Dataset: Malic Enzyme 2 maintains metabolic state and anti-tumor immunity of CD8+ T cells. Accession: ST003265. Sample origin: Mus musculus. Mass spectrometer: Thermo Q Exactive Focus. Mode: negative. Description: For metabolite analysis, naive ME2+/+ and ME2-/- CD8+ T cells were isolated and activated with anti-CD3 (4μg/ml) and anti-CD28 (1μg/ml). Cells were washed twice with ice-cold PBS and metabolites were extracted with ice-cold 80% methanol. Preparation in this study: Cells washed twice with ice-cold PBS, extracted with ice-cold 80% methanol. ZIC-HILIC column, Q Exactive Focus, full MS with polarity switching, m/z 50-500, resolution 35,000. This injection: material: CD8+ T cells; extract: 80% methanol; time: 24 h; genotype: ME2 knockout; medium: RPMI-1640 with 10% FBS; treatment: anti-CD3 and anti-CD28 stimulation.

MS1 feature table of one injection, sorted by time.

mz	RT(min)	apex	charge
202.027	19.22	5.1e5	-
178.984	19.30	1.7e5	-
154.948	19.32	9.8e5	-
191.020	19.32	4.9e5	-
216.997	19.33	1.3e5	-
176.984	19.35	5.8e5	-
179.039	19.35	2.8e5	-
158.926	19.36	1.7e5	-
176.936	19.38	1.7e6	-
171.103	19.41	5.7e5	-
75.009	19.42	4.9e5	-
121.030	19.44	1.0e6	-
115.040	19.44	7.7e5	-
210.960	19.44	2.6e5	-
178.984	19.44	1.6e5	-
155.002	19.45	6.4e5	-
187.010	19.45	2.8e5	-
194.906	19.45	1.5e5	-
76.970	19.47	1.4e6	-
78.959	19.50	1.4e6	-
94.980	19.50	2.2e5	-
155.002	19.54	6.9e5	-
176.936	19.56	1.6e6	-
73.030	19.56	5.5e5	-
115.040	19.57	8.0e5	-
176.984	19.61	6.1e5	-
76.970	19.62	1.3e6	-
178.984	19.65	1.7e5	-
76.970	19.68	1.4e6	-
115.040	19.70	7.4e5	-
279.922	19.70	1.8e5	-
155.002	19.71	6.6e5	-
121.030	19.73	1.0e6	-
176.984	19.73	6.2e5	-
115.040	19.74	7.8e5	-
202.027	19.74	5.4e5	-
256.903	19.76	1.4e5	-
338.894	19.79	1.5e5	-
154.948	19.80	9.9e5	-
216.997	19.82	1.4e5	-
76.970	19.83	1.4e6	-
121.030	19.83	9.1e5	-
129.056	19.83	4.7e5	-
78.959	19.86	1.3e6	-
121.030	19.89	9.7e5	-
176.984	19.89	5.9e5	-
178.984	19.89	1.6e5	-
171.103	19.91	6.4e5	-
129.056	19.91	4.5e5	-
106.041	19.92	6.6e5	-
138.020	19.92	4.6e5	-
155.002	19.94	7.6e5	-
75.009	19.94	6.2e5	-
146.966	19.94	6.0e5	-
201.021	19.94	2.5e5	-
154.948	19.96	1.1e6	-
252.970	19.96	4.6e5	-
132.982	19.96	4.5e5	-
191.020	19.96	3.6e5	-
374.993	19.96	1.9e5	-
83.025	19.99	1.4e6	-
109.041	19.99	4.3e5	-
82.030	19.99	2.4e5	-
91.030	19.99	2.1e5	-
136.052	19.99	1.7e5	-
122.036	19.99	1.7e5	-
107.025	19.99	1.6e5	-
134.036	19.99	1.3e5	-
176.984	20.02	5.8e5	-
78.959	20.03	1.1e6	-
176.936	20.05	1.5e6	-
154.948	20.08	1.1e6	-
73.030	20.08	5.7e5	-
217.011	20.08	1.5e5	-
121.030	20.09	1.0e6	-
115.040	20.09	8.9e5	-
133.014	20.09	4.4e5	-
254.962	20.09	1.5e5	-
171.139	20.11	8.1e5	-
171.103	20.11	6.7e5	-
176.936	20.12	1.4e6	-
155.002	20.12	7.5e5	-
83.025	20.15	1.0e6	-
96.970	20.18	2.1e6	-
121.030	20.23	9.6e5	-
73.030	20.24	5.4e5	-
154.948	20.29	1.1e6	-
202.988	20.31	1.0e6	-
78.959	20.31	9.9e5	-
121.030	20.31	9.7e5	-
155.002	20.31	7.9e5	-
73.030	20.32	5.6e5	-
129.056	20.32	4.8e5	-
254.962	20.32	1.7e5	-
76.970	20.34	1.4e6	-
171.139	20.34	8.0e5	-
176.984	20.34	6.5e5	-
83.025	20.40	9.7e5	-
121.030	20.40	9.7e5	-
96.978	20.41	2.5e5	-
254.962	20.43	2.0e5	-
96.970	20.44	1.9e6	-
75.009	20.44	6.1e5	-
115.040	20.46	8.3e5	-
78.959	20.49	8.3e5	-
176.984	20.49	6.0e5	-
73.030	20.49	5.2e5	-
157.124	20.49	4.4e5	-
76.970	20.55	1.4e6	-
78.959	20.55	8.5e5	-
154.948	20.58	1.2e6	-
314.946	20.60	1.7e5	-
76.970	20.61	1.5e6	-
236.993	20.61	7.7e5	-
132.982	20.61	3.7e5	-
96.978	20.63	2.5e5	-
171.103	20.64	6.6e5	-
98.025	20.66	6.2e5	-
185.119	20.66	1.5e5	-
121.030	20.67	1.0e6	-
115.040	20.67	8.6e5	-
155.002	20.67	7.4e5	-
176.984	20.72	6.2e5	-
103.040	20.72	1.6e5	-
178.984	20.72	1.5e5	-
107.025	20.73	2.0e5	-
91.030	20.73	1.9e5	-
136.052	20.73	1.5e5	-
138.020	20.76	4.7e5	-
96.970	20.78	1.5e6	-
202.988	20.78	9.1e5	-
146.966	20.78	4.7e5	-
171.103	20.79	6.0e5	-
78.959	20.82	7.5e5	-
76.970	20.84	1.4e6	-
176.984	20.84	6.6e5	-
73.030	20.90	5.1e5	-
155.002	20.91	7.9e5	-
683.269	20.91	4.9e5	1
238.990	20.91	1.4e5	-
115.040	20.94	8.7e5	-
132.982	20.94	3.6e5	-
174.955	20.96	2.6e5	-
75.009	20.98	9.5e5	-
98.025	20.98	6.9e5	-
115.040	20.99	9.1e5	-
146.966	20.99	4.7e5	-
129.056	20.99	4.6e5	-
76.970	21.01	1.5e6	-
155.002	21.02	7.6e5	-
176.984	21.02	5.5e5	-
96.970	21.04	1.3e6	-
96.009	21.04	2.0e5	-
115.040	21.05	8.8e5	-
171.103	21.05	6.6e5	-
157.087	21.05	3.3e5	-
146.966	21.10	5.3e5	-
173.958	21.10	4.3e5	-
96.978	21.10	2.5e5	-
155.002	21.11	8.3e5	-
176.984	21.13	6.0e5	-
179.038	21.13	2.3e5	-
171.103	21.16	6.7e5	-
78.959	21.16	6.4e5	-
73.030	21.16	5.4e5	-
127.001	21.17	3.6e5	-
76.970	21.19	1.5e6	-
154.948	21.19	1.5e6	-
121.030	21.19	1.0e6	-
178.984	21.19	1.7e5	-
96.978	21.20	2.8e5	-
166.984	21.25	4.8e5	-
270.927	21.26	1.5e5	-
75.009	21.30	1.3e6	-
98.025	21.30	1.0e6	-
121.030	21.30	9.6e5	-
72.993	21.30	3.5e5	-
138.020	21.33	4.5e5	-
179.038	21.33	2.4e5	-
178.984	21.33	1.8e5	-
129.056	21.34	4.9e5	-
202.027	21.34	3.0e5	-
75.009	21.36	1.1e6	-
115.040	21.36	8.8e5	-
171.103	21.36	6.5e5	-
96.978	21.36	2.7e5	-
121.030	21.37	1.1e6	-
166.984	21.37	5.3e5	-
83.025	21.43	9.2e5	-
176.984	21.43	5.8e5	-
154.948	21.51	1.6e6	-
94.980	21.51	1.8e5	-
155.002	21.52	9.1e5	-
176.984	21.52	5.4e5	-
138.020	21.52	4.3e5	-
101.025	21.52	3.1e5	-
76.970	21.54	1.6e6	-
96.970	21.54	1.2e6	-
73.030	21.54	5.4e5	-
98.025	21.55	6.7e5	-
